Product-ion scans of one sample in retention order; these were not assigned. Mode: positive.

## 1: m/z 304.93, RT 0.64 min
{"msms": {"209.88": 60, "223.44": 50, "226.92": 49, "228.88": 44, "234.96": 41, "235.41": 55, "235.88": 49, "237.88": 43, "245.90": 100, "263.90": 90, "265.92": 49, "271.59": 41, "286.93": 56, "300.89": 46}}

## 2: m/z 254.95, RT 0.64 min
{"msms": {"167.93": 24, "174.30": 23, "179.45": 28, "180.92": 33, "198.93": 79, "200.94": 45, "212.92": 21, "216.94": 30, "217.94": 29, "218.94": 52, "234.94": 100, "235.95": 28, "236.95": 54, "252.95": 26}}

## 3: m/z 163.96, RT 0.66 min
{"msms": {"88.95": 26, "97.97": 23, "106.96": 77, "115.97": 23, "124.97": 31, "125.04": 28, "125.48": 31, "126.24": 26, "133.98": 100, "142.50": 25, "142.97": 22, "142.99": 30, "143.98": 27, "146.45": 32}}

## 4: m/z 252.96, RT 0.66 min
{"msms": {"63.90": 18, "126.99": 17, "163.97": 19, "164.41": 21, "165.91": 21, "180.92": 31, "181.92": 24, "198.93": 63, "199.92": 19, "216.94": 70, "224.08": 17, "234.95": 100, "236.95": 23, "252.95": 24}}

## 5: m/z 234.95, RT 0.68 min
{"msms": {"49.34": 22, "62.69": 23, "63.22": 25, "133.98": 22, "134.94": 21, "157.97": 21, "164.98": 21, "173.94": 27, "180.92": 31, "198.93": 72, "208.93": 32, "216.94": 53, "234.95": 100, "234.97": 25}}

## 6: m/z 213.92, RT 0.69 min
{"msms": {"106.96": 38, "115.97": 67, "116.97": 33, "124.97": 40, "133.98": 100, "134.48": 44, "134.98": 34, "142.98": 68, "146.96": 34, "154.95": 36, "155.92": 34, "156.05": 37, "156.97": 34, "163.97": 37}}

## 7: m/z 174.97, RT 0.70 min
{"msms": {"88.95": 22, "91.75": 25, "97.95": 23, "106.96": 35, "120.94": 32, "120.95": 45, "122.95": 41, "124.98": 23, "134.94": 38, "138.95": 94, "156.97": 96, "158.97": 36, "172.97": 23, "174.97": 100}}

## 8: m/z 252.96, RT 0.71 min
{"msms": {"156.98": 19, "177.93": 22, "178.94": 19, "180.92": 53, "185.39": 26, "189.13": 20, "193.13": 23, "198.93": 100, "209.92": 21, "216.94": 85, "218.94": 23, "221.92": 22, "234.95": 88, "236.95": 19}}

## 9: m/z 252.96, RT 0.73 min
{"msms": {"100.94": 14, "121.46": 16, "165.90": 18, "180.92": 31, "198.93": 68, "199.92": 19, "208.93": 18, "216.94": 52, "217.95": 17, "225.88": 15, "230.93": 16, "234.95": 100, "236.95": 20, "252.95": 19}}

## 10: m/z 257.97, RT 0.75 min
{"msms": {"48.08": 41, "102.97": 37, "110.98": 44, "111.99": 37, "124.97": 42, "134.94": 56, "161.97": 39, "181.41": 52, "182.91": 44, "200.93": 51, "209.92": 37, "218.94": 41, "234.94": 100, "255.95": 37}}

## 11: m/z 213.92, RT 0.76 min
{"msms": {"61.77": 34, "97.96": 28, "107.46": 26, "115.97": 29, "116.47": 55, "116.94": 27, "124.97": 30, "133.98": 100, "134.48": 35, "136.94": 32, "143.48": 33, "170.66": 30, "191.94": 28, "202.97": 33}}

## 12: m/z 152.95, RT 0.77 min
{"msms": {"116.93": 46, "117.58": 14, "117.79": 10, "134.03": 12, "134.94": 38, "136.97": 41, "152.95": 100}}

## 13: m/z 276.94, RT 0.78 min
{"msms": {"111.46": 38, "152.95": 52, "160.98": 44, "162.95": 37, "170.96": 35, "178.93": 34, "198.93": 43, "211.96": 41, "216.94": 88, "219.93": 34, "234.95": 100, "243.92": 41, "254.97": 36, "266.46": 36}}

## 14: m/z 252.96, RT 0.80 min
{"msms": {"76.62": 28, "87.95": 29, "167.70": 30, "180.92": 73, "190.92": 29, "197.92": 30, "198.93": 100, "199.93": 38, "216.94": 100, "218.94": 38, "234.95": 86, "235.95": 30, "236.96": 47, "252.96": 49}}

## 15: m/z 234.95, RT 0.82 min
{"msms": {"57.01": 19, "75.79": 19, "122.97": 19, "133.98": 27, "150.92": 19, "153.98": 22, "191.94": 25, "198.93": 73, "200.77": 21, "201.92": 21, "208.92": 39, "216.94": 34, "218.93": 35, "234.95": 100}}

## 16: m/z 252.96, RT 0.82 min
{"msms": {"98.84": 21, "173.47": 18, "178.40": 20, "178.94": 19, "180.92": 25, "198.93": 59, "208.92": 19, "210.88": 18, "213.92": 34, "216.93": 54, "218.93": 20, "234.95": 100, "235.95": 24, "252.95": 40}}

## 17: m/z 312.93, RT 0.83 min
{"msms": {"96.21": 30, "208.92": 29, "224.90": 29, "229.89": 35, "250.93": 28, "252.92": 33, "258.89": 64, "260.89": 60, "268.93": 30, "269.91": 38, "276.91": 100, "294.92": 94, "296.92": 48, "312.93": 43}}

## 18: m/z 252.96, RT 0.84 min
{"msms": {"153.92": 14, "156.99": 15, "174.98": 15, "180.92": 37, "194.91": 14, "198.93": 100, "201.92": 24, "208.93": 26, "216.94": 51, "218.93": 20, "234.95": 78, "235.95": 33, "236.95": 28, "252.96": 20}}

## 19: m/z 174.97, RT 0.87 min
{"msms": {"88.96": 48, "97.96": 19, "117.93": 19, "122.95": 20, "124.97": 28, "125.47": 20, "134.94": 27, "138.95": 94, "140.96": 46, "143.00": 24, "143.49": 20, "148.95": 29, "156.96": 100, "174.97": 43}}

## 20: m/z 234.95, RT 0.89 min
{"msms": {"72.50": 17, "123.10": 17, "154.30": 17, "156.97": 27, "173.92": 19, "180.92": 27, "185.93": 18, "186.93": 22, "196.93": 17, "198.93": 75, "208.93": 23, "216.94": 62, "217.94": 18, "234.95": 100}}

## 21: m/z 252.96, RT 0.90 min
{"msms": {"112.95": 17, "113.97": 18, "133.53": 18, "176.90": 19, "187.03": 18, "198.93": 78, "209.92": 19, "216.94": 98, "217.94": 26, "220.92": 18, "234.95": 100, "236.94": 19, "239.94": 17, "252.95": 38}}

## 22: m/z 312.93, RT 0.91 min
{"msms": {"208.90": 28, "212.92": 39, "222.12": 28, "255.11": 26, "255.88": 27, "258.90": 59, "259.26": 28, "273.39": 29, "276.91": 72, "276.96": 28, "278.91": 76, "294.92": 100, "296.92": 48, "312.93": 29}}

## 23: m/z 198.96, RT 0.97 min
{"msms": {"62.97": 19, "92.95": 25, "122.95": 28, "126.41": 19, "134.94": 35, "137.05": 19, "138.95": 100, "152.94": 20, "156.96": 49, "157.00": 20, "158.97": 49, "174.97": 35, "175.98": 30, "176.98": 29}}

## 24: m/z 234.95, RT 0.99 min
{"msms": {"73.49": 27, "116.94": 27, "118.97": 30, "158.93": 25, "160.91": 28, "170.40": 27, "176.98": 22, "196.93": 25, "198.93": 21, "200.95": 24, "208.93": 22, "209.95": 23, "218.93": 25, "234.95": 100}}

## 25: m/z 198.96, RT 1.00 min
{"msms": {"106.99": 29, "120.95": 41, "134.94": 43, "138.95": 83, "139.95": 49, "140.96": 64, "152.95": 37, "156.42": 30, "156.96": 100, "157.96": 46, "158.96": 30, "158.97": 34, "174.97": 38, "175.97": 33}}

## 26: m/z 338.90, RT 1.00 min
{"msms": {"95.75": 45, "99.80": 54, "229.89": 45, "242.91": 51, "245.86": 46, "247.88": 45, "261.29": 50, "273.88": 52, "274.22": 55, "274.93": 53, "287.88": 45, "290.89": 47, "291.41": 100, "300.41": 57}}

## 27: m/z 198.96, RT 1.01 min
{"msms": {"113.96": 40, "116.98": 35, "120.95": 51, "122.95": 55, "126.93": 40, "136.53": 48, "137.03": 48, "138.96": 78, "140.96": 99, "156.96": 99, "158.97": 100, "174.98": 61, "176.97": 63, "194.99": 36}}

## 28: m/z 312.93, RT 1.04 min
{"msms": {"188.23": 30, "206.89": 39, "213.91": 32, "258.90": 39, "260.90": 30, "261.91": 30, "269.95": 35, "272.88": 33, "276.91": 100, "277.91": 40, "292.35": 29, "294.92": 62, "299.91": 38, "313.20": 32}}

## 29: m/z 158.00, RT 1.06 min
{"msms": {"88.95": 59, "89.99": 29, "97.96": 76, "106.96": 32, "108.96": 31, "115.97": 91, "116.47": 29, "116.93": 58, "124.97": 71, "133.98": 100, "134.94": 83, "134.99": 27, "143.48": 40, "143.98": 27}}

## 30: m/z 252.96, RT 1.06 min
{"msms": {"45.30": 16, "61.04": 14, "91.99": 14, "180.93": 15, "182.91": 16, "183.92": 14, "198.93": 53, "208.93": 21, "216.94": 35, "218.94": 22, "234.95": 100, "235.95": 14, "236.95": 17, "252.96": 31}}

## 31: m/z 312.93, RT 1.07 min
{"msms": {"161.10": 30, "186.93": 26, "216.01": 26, "231.92": 26, "234.92": 31, "236.89": 31, "242.38": 30, "244.91": 38, "253.91": 31, "264.90": 28, "276.91": 100, "278.90": 25, "287.90": 25, "294.92": 70}}

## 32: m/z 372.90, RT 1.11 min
{"msms": {"98.78": 61, "108.08": 41, "152.80": 45, "162.94": 43, "260.92": 60, "269.93": 53, "272.84": 45, "298.90": 42, "322.87": 43, "338.88": 50, "345.87": 44, "350.86": 54, "354.89": 100, "361.88": 39}}

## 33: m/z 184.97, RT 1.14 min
{"msms": {"73.16": 19, "88.95": 28, "97.96": 54, "104.96": 18, "106.96": 85, "107.97": 22, "115.97": 45, "116.93": 19, "116.96": 19, "124.97": 53, "133.98": 100, "142.98": 79, "143.49": 19, "145.95": 23}}

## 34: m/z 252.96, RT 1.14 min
{"msms": {"109.55": 14, "118.97": 14, "134.93": 14, "156.98": 16, "163.97": 16, "180.92": 16, "184.89": 13, "198.93": 54, "198.96": 17, "216.94": 88, "217.92": 14, "234.95": 100, "235.96": 20, "236.95": 21}}

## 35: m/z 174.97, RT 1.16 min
{"msms": {"91.41": 26, "91.93": 19, "116.93": 23, "117.00": 21, "122.26": 20, "122.95": 37, "134.48": 23, "138.95": 100, "140.95": 26, "143.99": 25, "156.97": 42, "158.97": 34, "174.97": 48, "175.12": 19}}

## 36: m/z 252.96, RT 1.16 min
{"msms": {"60.36": 13, "131.01": 14, "133.92": 14, "170.34": 13, "174.99": 15, "180.92": 20, "194.91": 13, "198.93": 40, "199.93": 20, "208.93": 14, "216.94": 39, "230.93": 19, "234.95": 100, "252.86": 13}}

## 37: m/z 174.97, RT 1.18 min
{"msms": {"66.56": 23, "116.92": 24, "122.95": 28, "133.98": 43, "134.94": 37, "138.95": 100, "142.98": 40, "152.97": 30, "154.98": 26, "156.96": 77, "157.96": 23, "172.46": 23, "172.97": 28, "174.97": 58}}

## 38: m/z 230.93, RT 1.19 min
{"msms": {"116.94": 39, "134.47": 46, "147.95": 41, "156.97": 46, "160.91": 83, "163.00": 37, "169.94": 48, "173.94": 39, "182.93": 100, "190.41": 48, "195.90": 38, "198.82": 53, "198.93": 38, "200.10": 40}}

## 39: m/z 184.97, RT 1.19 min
{"msms": {"88.95": 20, "102.86": 19, "106.96": 45, "113.87": 18, "115.97": 55, "116.47": 20, "118.94": 44, "124.68": 22, "124.98": 100, "133.98": 43, "135.48": 19, "142.98": 31, "148.94": 19, "163.97": 24}}

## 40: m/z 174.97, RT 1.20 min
{"msms": {"69.95": 28, "88.95": 30, "108.96": 26, "120.94": 48, "124.97": 27, "133.98": 42, "134.94": 41, "138.95": 72, "142.99": 51, "150.95": 24, "156.96": 100, "158.96": 34, "164.98": 29, "174.98": 73}}

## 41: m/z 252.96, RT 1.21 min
{"msms": {"55.17": 20, "96.93": 17, "156.97": 22, "160.93": 18, "165.48": 20, "168.93": 17, "192.89": 17, "198.93": 48, "199.92": 18, "215.99": 18, "216.94": 60, "217.93": 18, "234.95": 100, "236.95": 44}}

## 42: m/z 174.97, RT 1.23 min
{"msms": {"53.99": 22, "54.26": 23, "106.97": 26, "116.97": 22, "120.95": 44, "122.95": 34, "124.97": 43, "133.98": 32, "138.95": 51, "142.99": 44, "151.96": 23, "156.96": 100, "158.97": 44, "174.97": 71}}

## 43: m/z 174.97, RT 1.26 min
{"msms": {"66.57": 25, "83.10": 28, "105.94": 22, "116.93": 34, "124.97": 26, "133.98": 21, "134.47": 24, "136.95": 22, "152.96": 33, "154.96": 23, "155.98": 25, "156.96": 100, "158.95": 23, "174.97": 28}}

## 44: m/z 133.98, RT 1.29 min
{"msms": {"85.63": 5, "88.96": 42, "97.95": 44, "110.97": 36, "115.97": 54, "124.97": 51, "133.98": 100}}

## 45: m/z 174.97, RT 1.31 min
{"msms": {"76.73": 16, "116.46": 17, "116.94": 23, "116.97": 18, "120.94": 19, "128.96": 19, "133.98": 40, "138.95": 28, "139.96": 21, "140.95": 17, "146.56": 16, "156.96": 100, "158.97": 53, "174.98": 76}}

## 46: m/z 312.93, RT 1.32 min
{"msms": {"171.37": 34, "198.92": 36, "205.64": 31, "214.96": 33, "216.94": 32, "234.87": 34, "258.89": 78, "261.54": 43, "270.91": 45, "276.91": 53, "277.90": 38, "278.90": 38, "292.90": 33, "294.92": 100}}

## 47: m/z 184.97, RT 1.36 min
{"msms": {"89.45": 23, "89.96": 19, "103.85": 19, "106.97": 40, "124.97": 58, "125.48": 35, "128.94": 18, "128.99": 20, "133.98": 100, "134.48": 19, "134.95": 26, "136.95": 24, "142.98": 24, "163.96": 21}}

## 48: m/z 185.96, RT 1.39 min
{"msms": {"59.34": 19, "84.23": 18, "88.96": 19, "106.96": 22, "107.47": 18, "115.97": 35, "119.44": 18, "120.95": 18, "124.98": 48, "125.48": 20, "133.98": 100, "142.99": 22, "156.50": 26, "164.96": 19}}

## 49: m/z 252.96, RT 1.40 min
{"msms": {"111.95": 14, "127.94": 13, "180.92": 17, "183.91": 15, "189.39": 14, "198.92": 56, "199.94": 15, "208.92": 20, "216.94": 27, "217.93": 17, "234.95": 100, "235.94": 15, "236.95": 19, "252.96": 33}}

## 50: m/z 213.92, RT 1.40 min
{"msms": {"90.95": 34, "98.95": 30, "106.96": 31, "107.47": 31, "124.97": 49, "133.98": 100, "134.99": 30, "142.99": 31, "144.98": 30, "145.95": 48, "166.94": 34, "172.97": 33, "173.46": 34, "202.94": 31}}

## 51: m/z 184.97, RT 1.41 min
{"msms": {"88.96": 50, "97.96": 100, "99.46": 71, "106.96": 67, "115.97": 99, "120.95": 77, "124.97": 92, "125.98": 57, "133.94": 57, "133.98": 88, "134.48": 56, "138.95": 87, "142.98": 86, "171.98": 53}}

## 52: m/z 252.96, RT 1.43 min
{"msms": {"45.09": 16, "75.73": 20, "98.00": 16, "159.53": 20, "180.94": 26, "198.93": 65, "199.92": 20, "200.93": 17, "208.93": 31, "216.94": 64, "234.95": 100, "235.95": 42, "236.95": 27, "236.96": 22}}

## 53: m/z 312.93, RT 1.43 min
{"msms": {"78.98": 21, "158.97": 21, "186.22": 24, "203.91": 26, "233.89": 25, "243.90": 25, "245.92": 25, "258.90": 35, "260.89": 33, "270.92": 26, "276.90": 55, "290.90": 25, "294.92": 100, "296.91": 34}}

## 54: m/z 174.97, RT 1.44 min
{"msms": {"53.76": 25, "106.96": 29, "115.97": 23, "118.69": 21, "138.95": 82, "139.95": 30, "140.96": 26, "143.48": 21, "154.58": 24, "156.94": 20, "156.96": 100, "157.96": 25, "163.97": 22, "174.97": 86}}

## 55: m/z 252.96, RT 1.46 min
{"msms": {"104.67": 8, "133.31": 12, "140.91": 8, "141.03": 8, "166.95": 8, "180.92": 8, "198.93": 35, "199.93": 15, "208.93": 12, "210.92": 9, "216.94": 25, "231.02": 8, "234.95": 100, "252.95": 15}}

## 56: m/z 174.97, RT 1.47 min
{"msms": {"98.46": 25, "116.93": 36, "120.95": 34, "134.94": 28, "136.95": 22, "138.95": 54, "138.97": 52, "139.95": 21, "140.96": 27, "154.96": 22, "156.96": 75, "157.96": 22, "158.97": 34, "174.97": 100}}

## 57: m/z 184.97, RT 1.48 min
{"msms": {"97.96": 24, "97.97": 29, "106.96": 24, "116.47": 30, "116.93": 40, "124.97": 47, "133.98": 100, "134.48": 27, "138.96": 38, "142.99": 33, "143.76": 27, "143.99": 25, "163.96": 26, "172.97": 37}}

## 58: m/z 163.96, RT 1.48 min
{"msms": {"88.83": 29, "97.96": 58, "115.95": 34, "116.93": 42, "116.97": 32, "124.97": 100, "125.48": 30, "133.98": 44, "134.47": 29, "142.99": 34, "143.48": 29, "145.48": 33, "152.42": 32, "156.96": 30}}

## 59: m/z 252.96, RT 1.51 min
{"msms": {"120.95": 14, "138.96": 19, "180.92": 35, "185.91": 14, "198.93": 63, "208.93": 21, "216.94": 35, "217.93": 21, "231.44": 15, "234.95": 100, "235.95": 18, "236.95": 23, "239.93": 14, "252.96": 16}}

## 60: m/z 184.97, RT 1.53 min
{"msms": {"56.46": 30, "86.78": 28, "97.96": 28, "106.96": 49, "115.97": 86, "124.97": 65, "133.98": 100, "134.48": 28, "142.98": 65, "143.49": 27, "143.98": 28, "152.95": 31, "174.97": 40, "175.00": 28}}

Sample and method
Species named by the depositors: Actinomyces
Acquired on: maXis
Study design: Fractions of extracts from 39 marine-derived actinomycete bacterial strains were analysed by LC-MS for natural product discovery. Solvent blanks are interspersed between samples. No experimental comparison is designed.
Dataset: ICBG Stuffs Upload
